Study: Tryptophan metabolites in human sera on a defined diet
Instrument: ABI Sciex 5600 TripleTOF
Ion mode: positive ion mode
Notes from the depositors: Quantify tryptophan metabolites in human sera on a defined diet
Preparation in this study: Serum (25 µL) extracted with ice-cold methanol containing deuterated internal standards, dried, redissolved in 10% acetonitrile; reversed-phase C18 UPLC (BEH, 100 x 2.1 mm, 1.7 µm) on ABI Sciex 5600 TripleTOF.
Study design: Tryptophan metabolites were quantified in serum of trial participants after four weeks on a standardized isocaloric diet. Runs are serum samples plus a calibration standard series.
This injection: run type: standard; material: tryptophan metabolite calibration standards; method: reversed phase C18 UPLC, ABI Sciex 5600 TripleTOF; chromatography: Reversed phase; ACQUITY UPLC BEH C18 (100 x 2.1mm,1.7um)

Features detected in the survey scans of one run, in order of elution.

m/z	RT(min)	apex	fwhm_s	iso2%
193.180	15.26	2.1e2	18	-
280.199	15.26	2.1e2	16	-
221.178	15.26	2.1e2	11	-
487.425	15.26	2.0e2	11	-
338.384	15.26	1.9e2	14	-
140.082	15.26	1.9e2	11	-
309.170	15.26	1.9e2	14	-
115.104	15.26	1.9e2	21	-
489.425	15.26	1.8e2	55	-
279.127	15.26	1.7e2	32	-
242.313	15.26	1.7e2	30	-
155.123	15.26	1.7e2	9	-
138.992	15.26	1.7e2	28	-
273.201	15.26	1.7e2	9	-
211.194	15.26	1.6e2	16	-
384.376	15.26	1.6e2	18	-
371.150	15.26	1.5e2	57	-
235.124	15.26	1.5e2	18	-
375.299	15.26	1.5e2	9	-
99.958	15.26	1.5e2	9	-
113.143	15.26	1.5e2	9	-
351.297	15.26	1.4e2	11	-
91.062	15.26	1.4e2	25	-
151.127	15.26	1.4e2	44	-
153.107	15.26	1.3e2	41	-
143.121	15.26	1.3e2	18	-
91.512	15.26	1.3e2	14	-
187.083	15.26	1.3e2	16	-
270.313	15.26	1.3e2	23	-
233.109	15.26	1.2e2	23	-
90.984	15.26	1.2e2	11	-
165.109	15.26	1.2e2	7	-
177.147	15.26	1.2e2	18	-
184.121	15.26	1.2e2	11	-
166.009	15.26	1.1e2	32	-
167.052	15.26	1.1e2	11	-
140.106	15.26	1.0e2	18	-
121.040	15.26	1.0e2	83	-
355.158	15.26	1.0e2	21	-
187.115	15.26	1.0e2	9	-
